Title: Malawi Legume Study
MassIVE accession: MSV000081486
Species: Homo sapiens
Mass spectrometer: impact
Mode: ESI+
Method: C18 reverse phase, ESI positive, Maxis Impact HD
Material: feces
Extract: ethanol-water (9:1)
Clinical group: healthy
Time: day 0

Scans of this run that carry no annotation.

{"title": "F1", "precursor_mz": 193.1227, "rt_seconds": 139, "masses": [91.0507, 94.0819, 99.9749, 105.0721, 120.0790, 123.9669, 131.0784, 133.1006, 134.1031, 135.0461, 147.0471, 169.0122, 186.9545, 193.1209], "heights": [10, 8, 9, 13, 14, 9, 9, 100, 10, 15, 7, 7, 7, 56]}

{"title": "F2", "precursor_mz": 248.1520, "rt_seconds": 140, "masses": [92.0566, 112.1088, 119.0500, 129.1361, 146.0359, 147.0441, 155.1204, 166.1097, 212.1721, 225.0596, 225.0907, 226.0966, 229.2012, 248.1529], "heights": [8, 12, 7, 9, 13, 19, 36, 10, 6, 11, 100, 15, 35, 66]}

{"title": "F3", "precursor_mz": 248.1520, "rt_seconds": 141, "masses": [112.1101, 119.0481, 131.0460, 146.0338, 147.0437, 155.1186, 156.1246, 182.0703, 211.1061, 225.0917, 226.0924, 229.2017, 230.2065, 248.1516], "heights": [17, 9, 7, 7, 12, 40, 7, 8, 7, 100, 25, 37, 9, 61]}

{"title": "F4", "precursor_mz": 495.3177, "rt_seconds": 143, "masses": [129.1387, 155.1184, 225.0915, 226.0900, 253.0877, 271.0992, 421.2102, 422.2172, 452.2540, 466.2719, 467.2754, 478.2701, 479.2768, 493.2816], "heights": [14, 35, 96, 14, 27, 16, 33, 15, 32, 71, 23, 27, 11, 100]}

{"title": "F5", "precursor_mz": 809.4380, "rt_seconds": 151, "masses": [181.1014, 201.1283, 215.1402, 268.9265, 283.1390, 296.1583, 328.1613, 367.1862, 368.1960, 383.2184, 384.2361, 581.3322, 635.0754, 809.4402], "heights": [13, 13, 33, 11, 11, 10, 12, 35, 12, 27, 15, 13, 12, 100]}

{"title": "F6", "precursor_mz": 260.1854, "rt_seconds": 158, "masses": [85.0308, 100.0279, 120.0812, 127.0379, 143.0632, 173.0129, 180.1006, 195.1202, 199.1160, 231.0924, 239.0748, 250.0568, 256.9580, 260.1834], "heights": [32, 10, 7, 7, 7, 10, 11, 17, 7, 6, 11, 9, 9, 100]}

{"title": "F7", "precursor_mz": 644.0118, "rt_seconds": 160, "masses": [177.0551, 213.1246, 329.1505, 330.1445, 373.0304, 420.6966, 487.2180, 512.9642, 530.3123, 531.1144, 542.1456, 564.1932, 641.4075, 644.0159], "heights": [20, 9, 23, 11, 8, 10, 9, 9, 9, 10, 9, 11, 9, 100]}

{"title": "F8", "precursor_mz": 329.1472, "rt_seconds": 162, "masses": [114.0527, 126.0549, 170.0835, 193.9922, 213.9389, 223.0244, 240.0196, 268.1012, 300.1450, 305.1873, 313.2065, 318.0707, 327.0332, 329.1465], "heights": [7, 7, 9, 6, 8, 7, 9, 7, 7, 7, 8, 8, 7, 100]}

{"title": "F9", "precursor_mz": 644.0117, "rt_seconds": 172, "masses": [147.0774, 191.1761, 215.1357, 375.3846, 413.0573, 423.0086, 428.3495, 440.1047, 443.0864, 462.1124, 467.8573, 487.3015, 506.6996, 644.0101], "heights": [11, 11, 11, 9, 9, 9, 12, 13, 15, 10, 9, 15, 10, 100]}

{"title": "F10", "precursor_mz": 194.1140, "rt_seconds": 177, "masses": [119.0871, 120.0857, 135.0454, 137.0711, 160.0315, 162.1607, 164.9818, 179.0050, 190.9623, 194.1177], "heights": [6, 7, 6, 11, 7, 7, 7, 8, 6, 100]}

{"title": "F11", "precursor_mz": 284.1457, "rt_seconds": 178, "masses": [112.1104, 119.0492, 147.0443, 171.0978, 184.0943, 191.0174, 201.1240, 204.1017, 221.1371, 258.1925, 274.0728, 275.1777, 276.2101, 281.2304], "heights": [5, 15, 100, 4, 4, 4, 6, 15, 5, 6, 4, 7, 4, 4]}

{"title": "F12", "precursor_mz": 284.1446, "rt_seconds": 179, "masses": [95.0919, 119.0472, 129.1382, 147.0436, 154.9422, 183.1137, 201.1163, 204.1029, 248.0573, 257.1489, 258.1774, 258.2005, 261.0420, 266.1511], "heights": [5, 7, 4, 100, 4, 5, 4, 19, 4, 3, 4, 4, 4, 4]}

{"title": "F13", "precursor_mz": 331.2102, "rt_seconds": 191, "masses": [116.0767, 117.0789, 124.0778, 149.0607, 167.0493, 279.0833, 279.8367, 288.0931, 300.2294, 308.9639, 310.9420, 321.6933, 329.1906, 331.2085], "heights": [3, 2, 2, 11, 2, 3, 2, 2, 2, 2, 2, 2, 5, 100]}

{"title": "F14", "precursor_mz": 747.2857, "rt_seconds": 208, "masses": [136.0724, 229.0700, 424.0592, 427.0080, 433.1724, 434.1673, 462.5421, 548.6408, 564.7143, 585.1347, 600.5484, 679.6311, 700.0270, 734.5745], "heights": [8, 11, 9, 10, 100, 32, 12, 9, 8, 9, 9, 8, 8, 9]}

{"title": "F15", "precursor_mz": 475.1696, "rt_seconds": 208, "masses": [81.0735, 143.1199, 197.1016, 219.0766, 284.9757, 299.1362, 300.1386, 324.0646, 334.7456, 370.9203, 376.9915, 400.8610, 424.9765, 475.1670], "heights": [11, 11, 12, 13, 12, 100, 20, 11, 13, 11, 14, 11, 15, 22]}

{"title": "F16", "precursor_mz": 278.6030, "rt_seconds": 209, "masses": [95.0603, 145.0290, 177.0574, 178.0390, 210.0265, 235.0282, 236.0039, 237.0092, 240.0787, 246.9586, 249.0820, 254.0097, 258.0893, 267.0919], "heights": [11, 25, 55, 10, 17, 12, 17, 13, 71, 11, 100, 45, 85, 13]}

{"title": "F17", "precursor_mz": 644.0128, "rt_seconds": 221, "masses": [186.9597, 207.0162, 231.1342, 241.1321, 285.1112, 318.0780, 386.1348, 482.1626, 547.1417, 603.7038, 605.7943, 637.1625, 642.2000, 644.0145], "heights": [14, 11, 17, 11, 16, 14, 11, 13, 11, 11, 13, 11, 13, 100]}

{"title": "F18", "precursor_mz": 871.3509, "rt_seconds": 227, "masses": [181.0491, 182.0512, 236.0300, 239.0172, 437.7925, 455.2152, 469.7216, 537.2579, 736.9034, 749.1559, 762.6237, 850.3250, 867.9331, 871.3506], "heights": [14, 9, 9, 9, 9, 9, 12, 9, 10, 11, 11, 9, 10, 100]}

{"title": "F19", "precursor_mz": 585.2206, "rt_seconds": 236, "masses": [147.0442, 177.0527, 181.0293, 305.0608, 325.1553, 343.1604, 349.1599, 439.1829, 443.0667, 464.2357, 501.2638, 529.6572, 561.5798, 585.2236], "heights": [25, 10, 16, 14, 11, 100, 12, 19, 11, 12, 17, 11, 13, 27]}

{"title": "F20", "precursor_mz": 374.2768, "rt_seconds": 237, "masses": [95.0873, 119.0875, 159.1189, 161.1336, 211.1474, 213.1621, 227.1805, 245.1506, 261.1834, 273.1871, 337.2535, 355.2629, 356.2660, 374.2794], "heights": [6, 5, 5, 5, 6, 11, 5, 6, 5, 7, 9, 100, 29, 7]}

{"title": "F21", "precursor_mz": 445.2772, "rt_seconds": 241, "masses": [140.0713, 147.0459, 147.1185, 167.0410, 181.0522, 199.0541, 247.0600, 260.0591, 323.1024, 381.2722, 422.1508, 426.2882, 443.3142, 445.2771], "heights": [10, 13, 15, 10, 13, 11, 11, 12, 11, 12, 10, 14, 12, 100]}

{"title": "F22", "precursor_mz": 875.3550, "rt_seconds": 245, "masses": [109.1058, 177.0555, 291.1363, 325.1008, 326.1094, 351.0808, 440.1878, 563.1983, 857.3512, 858.3572, 859.3434, 871.3137, 872.3525, 873.3586], "heights": [11, 100, 18, 18, 13, 37, 11, 12, 14, 24, 12, 13, 23, 24]}

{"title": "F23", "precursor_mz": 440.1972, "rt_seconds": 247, "masses": [117.0352, 145.0286, 149.0620, 177.0549, 178.0609, 265.0909, 281.0840, 291.1330, 293.0813, 308.0678, 323.0882, 325.1077, 351.0828, 413.2028], "heights": [4, 28, 5, 100, 18, 4, 4, 5, 5, 7, 5, 17, 7, 11]}

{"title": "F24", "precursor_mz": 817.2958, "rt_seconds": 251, "masses": [147.0451, 177.0558, 217.0847, 311.1912, 411.1955, 517.4573, 538.2483, 648.6659, 689.0274, 785.6194, 813.3349, 814.3322, 815.2532, 817.3027], "heights": [34, 13, 11, 11, 10, 11, 12, 11, 12, 11, 11, 16, 11, 100]}

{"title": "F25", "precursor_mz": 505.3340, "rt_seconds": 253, "masses": [129.1020, 163.1040, 244.0753, 277.2090, 289.9752, 328.1157, 353.2555, 385.4357, 393.2957, 402.2178, 410.2034, 426.2209, 465.5330, 505.3366], "heights": [7, 7, 12, 8, 7, 9, 7, 7, 7, 7, 10, 7, 8, 100]}

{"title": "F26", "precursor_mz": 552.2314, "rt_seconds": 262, "masses": [233.0559, 310.0349, 395.2250, 413.2408, 414.2417, 419.0582, 431.2473, 493.1924, 494.1908, 495.1933, 511.2041, 529.2131, 530.1515, 530.2190], "heights": [7, 7, 18, 19, 16, 6, 16, 16, 8, 6, 26, 100, 7, 38]}

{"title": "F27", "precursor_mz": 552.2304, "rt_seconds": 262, "masses": [177.0549, 395.2263, 413.2344, 431.2386, 432.2552, 493.1884, 495.2128, 511.2028, 512.1940, 529.2157, 530.2144, 531.2147, 547.2344, 550.4269], "heights": [9, 21, 38, 17, 12, 35, 9, 43, 17, 100, 24, 16, 14, 10]}

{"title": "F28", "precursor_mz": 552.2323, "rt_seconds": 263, "masses": [395.2197, 396.2309, 413.2353, 414.2426, 431.2490, 449.2605, 493.2018, 494.1989, 511.2001, 512.2189, 529.1631, 529.2171, 530.2136, 531.2087], "heights": [14, 12, 67, 11, 25, 13, 25, 16, 33, 16, 15, 100, 35, 12]}

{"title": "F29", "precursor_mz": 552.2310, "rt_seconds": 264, "masses": [395.2271, 396.2317, 397.2340, 413.2361, 414.2439, 431.2451, 432.2521, 493.1954, 494.2061, 511.2078, 512.2198, 529.2128, 530.2188, 531.2131], "heights": [21, 16, 15, 80, 11, 16, 15, 17, 18, 75, 25, 100, 21, 18]}

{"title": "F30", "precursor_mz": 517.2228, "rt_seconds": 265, "masses": [97.9921, 142.9384, 160.9501, 162.1084, 182.0755, 241.0687, 285.9922, 302.0189, 321.2411, 358.2813, 391.2215, 448.2973, 514.4011, 515.3826], "heights": [10, 100, 10, 10, 11, 9, 9, 10, 9, 16, 10, 10, 13, 12]}

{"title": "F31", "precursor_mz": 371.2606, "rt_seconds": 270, "masses": [109.0643, 109.0959, 159.1221, 163.0771, 195.1150, 244.1620, 276.7715, 278.9707, 335.2374, 336.2388, 337.1239, 349.0011, 351.8776, 353.2480], "heights": [38, 42, 42, 38, 39, 39, 80, 41, 72, 45, 42, 45, 41, 100]}

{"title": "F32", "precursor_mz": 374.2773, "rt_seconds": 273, "masses": [145.1013, 159.1164, 171.1165, 185.1324, 199.1474, 213.1633, 239.1790, 245.1527, 254.2040, 337.2509, 355.2639, 356.2667, 357.2695, 374.2774], "heights": [5, 6, 4, 5, 6, 7, 10, 7, 4, 5, 100, 27, 4, 8]}

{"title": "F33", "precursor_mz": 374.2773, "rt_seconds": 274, "masses": [145.1012, 159.1172, 185.1332, 199.1483, 213.1627, 227.1792, 239.1797, 245.1537, 254.2038, 337.2524, 355.2631, 356.2667, 357.2671, 374.2754], "heights": [5, 7, 3, 5, 7, 3, 9, 5, 6, 5, 100, 28, 3, 8]}

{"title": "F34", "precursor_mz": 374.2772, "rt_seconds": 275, "masses": [119.0866, 145.1022, 159.1192, 199.1500, 213.1632, 227.1789, 239.1784, 245.1532, 254.2015, 337.2492, 355.2638, 356.2666, 357.2732, 374.2766], "heights": [5, 5, 6, 4, 8, 7, 6, 6, 9, 8, 100, 32, 5, 9]}

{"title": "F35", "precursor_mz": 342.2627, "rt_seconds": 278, "masses": [77.0064, 85.0287, 144.0769, 163.0785, 163.1516, 185.0723, 193.1620, 213.0945, 240.0223, 240.0512, 240.2296, 283.1795, 283.2045, 327.2718], "heights": [16, 74, 16, 19, 17, 16, 32, 17, 30, 17, 100, 23, 24, 20]}

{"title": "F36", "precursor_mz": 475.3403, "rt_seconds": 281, "masses": [83.0224, 162.9503, 176.1982, 341.6778, 345.2133, 431.2452, 449.2415, 450.2529, 456.3685, 467.2685, 468.2825, 473.2865, 473.3637, 475.3426], "heights": [6, 7, 8, 11, 6, 19, 6, 7, 12, 19, 8, 7, 11, 100]}

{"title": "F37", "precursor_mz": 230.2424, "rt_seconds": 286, "masses": [150.9419, 161.0269, 162.1134, 185.0538, 189.1105, 199.0188, 212.2398, 213.2369], "heights": [67, 63, 87, 60, 100, 67, 53, 67]}

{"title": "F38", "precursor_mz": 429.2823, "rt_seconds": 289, "masses": [145.1026, 146.0293, 147.0087, 154.9369, 160.9948, 180.0922, 215.0323, 227.0962, 237.0691, 286.1771, 309.9041, 322.1197, 370.2350, 429.2823], "heights": [9, 12, 10, 9, 11, 11, 10, 9, 9, 10, 9, 12, 9, 100]}

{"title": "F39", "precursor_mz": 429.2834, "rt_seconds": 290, "masses": [77.0401, 227.1824, 245.1247, 285.0621, 297.1375, 314.9681, 323.2448, 328.9227, 367.0085, 370.1691, 375.0804, 387.2325, 427.3098, 429.2841], "heights": [9, 9, 11, 11, 9, 8, 10, 8, 9, 8, 9, 8, 12, 100]}

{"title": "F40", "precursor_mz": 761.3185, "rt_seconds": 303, "masses": [197.1017, 212.1273, 239.1155, 241.1135, 241.1377, 286.1286, 289.0374, 299.1395, 300.1413, 301.1505, 437.1950, 475.1704, 476.1751, 477.1722], "heights": [4, 5, 5, 4, 13, 3, 3, 83, 18, 8, 5, 100, 20, 8]}

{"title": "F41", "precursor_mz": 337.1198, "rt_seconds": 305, "masses": [97.0666, 174.0139, 204.1033, 217.8204, 234.0980, 243.0303, 252.0153, 262.1576, 271.0085, 287.1313, 291.2379, 303.1904, 321.1344, 334.6944], "heights": [70, 57, 73, 62, 57, 68, 84, 81, 59, 62, 57, 81, 70, 100]}

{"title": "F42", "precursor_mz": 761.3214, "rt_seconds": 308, "masses": [197.0196, 211.1288, 241.1342, 242.1344, 267.3084, 271.1446, 297.1288, 299.1400, 300.1417, 364.1284, 475.1700, 476.1713, 477.1954, 759.2751], "heights": [3, 3, 11, 4, 3, 6, 3, 100, 22, 3, 92, 29, 5, 4]}

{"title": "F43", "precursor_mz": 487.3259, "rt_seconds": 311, "masses": [136.9924, 139.0568, 203.0298, 265.0683, 273.1633, 318.0459, 321.1856, 386.3415, 391.9993, 427.2014, 438.1989, 445.2862, 485.2745, 487.3254], "heights": [8, 7, 7, 9, 7, 8, 11, 7, 8, 11, 7, 15, 9, 100]}

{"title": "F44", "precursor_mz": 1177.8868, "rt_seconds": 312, "masses": [339.2677, 357.2794, 358.2833, 375.2907, 785.5927, 786.6012, 787.5970], "heights": [4, 100, 23, 11, 32, 15, 4]}

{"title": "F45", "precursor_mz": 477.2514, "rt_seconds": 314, "masses": [103.0539, 138.0943, 187.1507, 206.0117, 257.1582, 260.9182, 381.4475, 413.2327, 431.2413, 449.1773, 449.2508, 450.2552, 467.2675, 469.2757], "heights": [10, 11, 10, 15, 10, 11, 12, 43, 57, 10, 100, 14, 43, 14]}

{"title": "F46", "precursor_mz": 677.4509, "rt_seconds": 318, "masses": [248.8757, 282.2838, 366.1521, 378.1395, 409.0614, 428.0690, 446.1129, 449.1282, 456.2445, 481.9615, 620.9432, 645.1207, 674.5130, 677.4479], "heights": [15, 13, 12, 14, 13, 12, 11, 10, 10, 11, 10, 12, 14, 100]}

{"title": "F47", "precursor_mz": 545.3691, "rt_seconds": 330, "masses": [140.9937, 146.0281, 173.1149, 202.0159, 272.0230, 288.9169, 301.1718, 327.9590, 364.2226, 476.0338, 489.2978, 531.3626, 542.2945, 545.3683], "heights": [7, 8, 10, 7, 7, 7, 11, 8, 9, 8, 9, 8, 11, 100]}

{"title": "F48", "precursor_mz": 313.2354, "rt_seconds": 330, "masses": [95.0942, 105.0302, 118.9190, 125.0960, 149.0616, 154.9410, 182.9179, 205.1520, 238.9763, 251.0876, 260.9203, 283.7137, 294.2280, 313.2320], "heights": [9, 8, 8, 8, 32, 9, 9, 7, 8, 8, 8, 10, 8, 100]}

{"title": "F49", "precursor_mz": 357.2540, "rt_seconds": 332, "masses": [98.9845, 123.0849, 133.1045, 140.0708, 171.9638, 173.0440, 176.0151, 199.0718, 221.9488, 298.2850, 309.1429, 315.1289, 334.7916, 355.2843], "heights": [33, 38, 34, 28, 30, 30, 29, 34, 41, 38, 43, 33, 34, 100]}

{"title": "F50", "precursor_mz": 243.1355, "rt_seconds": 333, "masses": [81.0692, 114.0894, 131.0721, 131.0889, 211.0068, 216.2329, 226.1797, 243.1339], "heights": [7, 10, 8, 6, 5, 5, 5, 100]}

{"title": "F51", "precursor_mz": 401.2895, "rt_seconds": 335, "masses": [79.0366, 86.0346, 87.0576, 95.0143, 113.1370, 133.0565, 193.0491, 239.2388, 319.1381, 363.1119, 366.9968, 377.1848, 399.2978, 401.2877], "heights": [7, 6, 7, 7, 10, 6, 9, 9, 6, 6, 12, 7, 15, 100]}

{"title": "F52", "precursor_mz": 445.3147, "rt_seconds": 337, "masses": [113.0948, 147.0125, 165.0875, 200.0937, 249.1625, 269.9188, 307.0047, 355.2016, 368.3161, 407.2644, 415.6606, 437.1773, 443.2589, 445.3162], "heights": [9, 11, 10, 11, 10, 10, 9, 9, 10, 11, 12, 12, 17, 100]}

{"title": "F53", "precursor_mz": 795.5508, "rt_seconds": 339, "masses": [85.0282, 138.1369, 140.0671, 189.0424, 194.9976, 204.0838, 205.1833, 283.0872, 340.0859, 355.0996, 476.1352, 719.6896, 734.9296, 795.5440], "heights": [6, 6, 6, 5, 5, 6, 5, 6, 6, 7, 5, 7, 6, 100]}

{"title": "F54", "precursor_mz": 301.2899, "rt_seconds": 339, "masses": [95.0846, 97.1033, 109.1044, 252.2685, 253.2718, 264.2719, 282.2806, 283.2795, 284.2920], "heights": [4, 6, 3, 10, 4, 10, 100, 12, 8]}

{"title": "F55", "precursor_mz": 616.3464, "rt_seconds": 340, "masses": [122.0624, 188.0959, 212.9181, 267.9429, 290.0009, 311.9501, 313.2756, 351.9558, 455.9834, 478.0079, 532.3011, 540.0072, 598.3317, 616.3393], "heights": [44, 56, 43, 48, 38, 40, 89, 46, 40, 58, 59, 100, 52, 60]}

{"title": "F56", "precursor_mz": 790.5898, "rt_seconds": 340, "masses": [96.9189, 117.0883, 175.1009, 184.0770, 315.1205, 321.0239, 462.2336, 501.2605, 678.3736, 705.0144, 744.3387, 761.9774, 778.7592, 790.5872], "heights": [26, 51, 24, 100, 24, 26, 32, 26, 36, 25, 24, 26, 28, 50]}

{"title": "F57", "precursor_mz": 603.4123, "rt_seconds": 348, "masses": [87.0460, 229.0175, 243.9275, 258.1949, 278.0454, 316.9410, 375.1233, 460.1825, 467.6894, 527.3940, 539.2582, 583.3221, 585.0411, 603.4072], "heights": [7, 8, 7, 10, 11, 9, 8, 9, 8, 14, 10, 10, 10, 100]}

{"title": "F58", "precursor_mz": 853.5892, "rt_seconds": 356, "masses": [148.9590, 280.1466, 320.2024, 343.2301, 355.2223, 474.9849, 550.9831, 551.2086, 553.2464, 585.0729, 657.4315, 767.5256, 792.2348, 853.5892], "heights": [5, 5, 5, 6, 7, 5, 4, 4, 5, 5, 4, 5, 5, 100]}

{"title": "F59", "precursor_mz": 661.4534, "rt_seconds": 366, "masses": [229.1625, 266.9163, 357.3760, 463.2105, 487.3328, 515.3198, 541.1777, 584.2017, 611.2303, 620.3895, 624.0372, 641.3859, 657.3349, 661.4539], "heights": [17, 9, 15, 6, 9, 9, 8, 7, 6, 10, 7, 10, 6, 100]}

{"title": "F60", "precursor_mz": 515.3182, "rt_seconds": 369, "masses": [86.0946, 104.1077, 105.1093, 160.0890, 198.9617, 313.2775, 332.1953, 353.0069, 362.7485, 362.9949, 398.6998, 415.2233, 459.2484, 515.3192], "heights": [5, 33, 6, 5, 5, 10, 5, 6, 5, 5, 5, 5, 63, 100]}

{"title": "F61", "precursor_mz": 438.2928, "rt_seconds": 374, "masses": [85.1030, 158.0955, 197.1170, 266.2842, 267.2858, 276.1789, 284.3017, 363.2590, 366.1751, 367.3328, 389.1476, 396.0263, 420.2907, 438.2970], "heights": [6, 7, 7, 44, 9, 7, 15, 7, 6, 6, 8, 11, 6, 100]}

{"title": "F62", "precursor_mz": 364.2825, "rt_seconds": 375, "masses": [192.0804, 197.1323, 210.8944, 279.2037, 316.0753, 322.8937, 327.2760, 332.0971, 336.1685, 344.1467, 353.9028, 362.2118, 364.2829], "heights": [4, 4, 3, 5, 4, 4, 3, 4, 3, 5, 4, 6, 100]}

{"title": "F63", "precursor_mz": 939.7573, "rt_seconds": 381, "masses": [321.2104, 339.2212, 340.2258, 345.2380, 357.2322, 358.2354, 375.2429, 376.2457, 639.4894, 640.4926, 641.4971], "heights": [6, 35, 8, 17, 45, 8, 21, 4, 100, 39, 10]}

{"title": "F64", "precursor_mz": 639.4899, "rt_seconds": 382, "masses": [165.0938, 321.2117, 322.2131, 337.1017, 339.2201, 340.1969, 340.2276, 357.2316, 358.2340, 359.2312, 375.2423, 376.2429, 486.2916, 639.4937], "heights": [5, 12, 4, 9, 100, 3, 20, 64, 15, 4, 37, 7, 3, 73]}

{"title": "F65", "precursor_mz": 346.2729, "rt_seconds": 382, "masses": [83.0846, 85.0979, 97.1018, 98.1053, 99.0825, 115.0559, 243.1147, 251.9973, 264.2152, 306.2598, 326.2426, 332.3085, 344.2810, 346.2715], "heights": [3, 3, 4, 2, 3, 2, 3, 3, 3, 3, 3, 4, 3, 100]}

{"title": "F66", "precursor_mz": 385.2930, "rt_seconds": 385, "masses": [85.0294, 114.0633, 118.0769, 130.0526, 155.0657, 210.1142, 258.2507, 281.7434, 324.1761, 339.2292, 354.7003, 362.1890, 373.2260, 385.2968], "heights": [11, 5, 8, 6, 7, 6, 7, 5, 6, 7, 7, 7, 9, 100]}

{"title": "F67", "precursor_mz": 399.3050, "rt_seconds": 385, "masses": [85.0295, 137.1412, 144.0773, 144.0954, 180.1040, 184.1222, 301.0412, 333.1311, 341.2708, 361.1089, 373.2893, 379.3650, 397.2929, 399.3049], "heights": [100, 6, 7, 8, 7, 7, 6, 6, 15, 7, 6, 7, 6, 30]}

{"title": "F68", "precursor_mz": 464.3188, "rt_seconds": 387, "masses": [90.9700, 143.0425, 145.1077, 173.0231, 277.1194, 292.2986, 293.3030, 327.2812, 339.2935, 353.8805, 378.1992, 390.2738, 436.1201, 464.3173], "heights": [6, 6, 5, 12, 6, 34, 7, 6, 6, 9, 6, 12, 7, 100]}

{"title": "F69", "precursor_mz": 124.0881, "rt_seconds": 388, "masses": [84.9576, 124.0881], "heights": [5, 100]}

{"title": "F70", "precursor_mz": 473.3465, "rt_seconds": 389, "masses": [101.0742, 105.0768, 175.1282, 204.1543, 243.2118, 275.7940, 299.2648, 311.2690, 356.2317, 357.2102, 415.2169, 466.8556, 471.2819, 473.3432], "heights": [8, 7, 7, 6, 7, 8, 6, 6, 6, 7, 7, 8, 10, 100]}

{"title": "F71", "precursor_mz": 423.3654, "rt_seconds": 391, "masses": [85.0275, 89.0635, 95.0881, 96.0900, 161.1339, 173.1318, 215.1764, 254.1999, 295.2446, 346.0856, 359.3268, 373.2256, 383.2796, 423.3676], "heights": [100, 37, 42, 32, 59, 31, 28, 31, 50, 43, 42, 42, 30, 52]}

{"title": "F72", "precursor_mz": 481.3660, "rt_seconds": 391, "masses": [104.1084, 121.0812, 125.0014, 167.9812, 184.0755, 221.1861, 339.2856, 340.2847, 341.3059, 362.8383, 423.3691, 441.3730, 465.2894, 465.3717], "heights": [73, 16, 57, 17, 47, 21, 100, 35, 46, 17, 18, 59, 17, 19]}

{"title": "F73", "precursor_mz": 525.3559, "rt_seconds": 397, "masses": [106.0507, 117.0951, 183.2253, 184.0728, 260.0498, 293.2342, 296.0503, 341.3062, 354.3024, 509.4090, 513.8787, 522.3600, 523.3597, 525.3559], "heights": [9, 10, 9, 22, 9, 10, 9, 58, 17, 22, 12, 38, 24, 100]}

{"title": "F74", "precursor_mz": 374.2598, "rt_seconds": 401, "masses": [81.0727, 83.0886, 100.9901, 112.0288, 149.0130, 151.1166, 162.1344, 167.0218, 206.1268, 243.1419, 263.2377, 337.2073, 356.2169, 374.2610], "heights": [6, 6, 7, 8, 15, 8, 7, 13, 7, 10, 18, 48, 6, 100]}

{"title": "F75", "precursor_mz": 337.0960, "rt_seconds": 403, "masses": [79.0545, 151.1447, 165.0337, 165.1587, 171.1365, 223.0614, 255.8675, 279.1972, 280.8619, 294.9572, 311.1857, 319.2040, 320.3046, 330.1731], "heights": [76, 58, 64, 55, 100, 100, 76, 85, 82, 58, 73, 82, 64, 64]}

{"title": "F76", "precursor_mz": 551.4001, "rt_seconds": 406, "masses": [93.0696, 130.9989, 134.9944, 140.0652, 184.0774, 206.1200, 337.2053, 337.2853, 374.2601, 374.7596, 375.2595, 548.4897, 549.3793, 551.3982], "heights": [9, 13, 8, 9, 9, 15, 15, 10, 100, 81, 8, 8, 11, 21]}

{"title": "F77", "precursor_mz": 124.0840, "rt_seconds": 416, "masses": [81.0710, 83.0620, 124.0869], "heights": [6, 5, 100]}

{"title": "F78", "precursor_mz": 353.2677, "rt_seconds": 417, "masses": [75.0278, 95.0132, 112.0290, 121.1093, 191.0898, 223.0601, 226.0750, 304.6730, 313.2987, 331.3075, 350.7839, 351.2119, 351.2715, 353.2660], "heights": [6, 4, 8, 5, 3, 4, 4, 4, 4, 18, 3, 9, 4, 100]}

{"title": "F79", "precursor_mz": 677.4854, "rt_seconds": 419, "masses": [145.0491, 177.0184, 233.1674, 299.1963, 319.0685, 337.2707, 373.1481, 466.7348, 536.5317, 538.5159, 539.2635, 539.5289, 550.3484, 677.4815], "heights": [7, 5, 6, 6, 5, 5, 7, 5, 16, 18, 5, 11, 5, 100]}

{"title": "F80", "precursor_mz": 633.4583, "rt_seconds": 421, "masses": [126.0554, 134.0887, 187.1334, 241.0502, 271.2242, 352.2901, 494.9428, 563.8680, 573.4294, 590.2835, 599.2311, 631.2786, 631.3170, 633.4578], "heights": [4, 5, 4, 5, 4, 4, 4, 4, 4, 4, 4, 4, 4, 100]}

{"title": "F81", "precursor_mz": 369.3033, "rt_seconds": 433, "masses": [105.0750, 107.0503, 141.0773, 144.1022, 145.0945, 175.1463, 195.9704, 233.0945, 258.0128, 277.0914, 287.1316, 352.2839, 354.3234, 361.2093], "heights": [95, 68, 68, 74, 68, 68, 84, 66, 100, 61, 53, 47, 84, 71]}

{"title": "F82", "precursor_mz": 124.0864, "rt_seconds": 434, "masses": [83.0635, 124.0879], "heights": [5, 100]}

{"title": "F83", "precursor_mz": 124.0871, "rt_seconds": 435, "masses": [119.9718, 124.0870], "heights": [3, 100]}

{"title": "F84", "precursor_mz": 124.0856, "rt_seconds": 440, "masses": [123.0921, 123.6310, 124.0869, 124.2330], "heights": [16, 4, 100, 3]}

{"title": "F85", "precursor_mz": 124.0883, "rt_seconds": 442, "masses": [83.0448, 97.0642, 124.0888], "heights": [2, 3, 100]}

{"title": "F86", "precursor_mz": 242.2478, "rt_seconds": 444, "masses": [85.1033, 95.0862, 99.1176, 210.1687, 219.9632, 225.9056], "heights": [90, 80, 90, 70, 77, 100]}

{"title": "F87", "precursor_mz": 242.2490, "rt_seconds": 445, "masses": [84.0826, 85.1013, 127.1506], "heights": [100, 82, 93]}

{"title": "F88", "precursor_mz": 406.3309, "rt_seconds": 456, "masses": [184.0756, 185.0222, 191.1073, 282.9317, 332.1747, 339.2361, 342.0642, 347.0948, 360.3245, 361.7678, 372.0107, 380.4312, 406.3318], "heights": [9, 4, 6, 6, 4, 6, 9, 5, 12, 4, 5, 4, 100]}

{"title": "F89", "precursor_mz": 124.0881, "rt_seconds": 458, "masses": [83.0566, 122.0795, 124.0873], "heights": [4, 5, 100]}

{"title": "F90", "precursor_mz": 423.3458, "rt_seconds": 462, "masses": [80.9490, 85.0293, 158.9661, 216.0704, 231.0995, 288.9510, 356.7763, 366.1982, 374.2550, 376.3505, 421.1688, 421.2561, 421.3072, 423.3492], "heights": [8, 8, 7, 8, 7, 11, 8, 8, 6, 7, 7, 8, 9, 100]}

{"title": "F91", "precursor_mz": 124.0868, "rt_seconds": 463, "masses": [83.0620, 124.0871], "heights": [5, 100]}
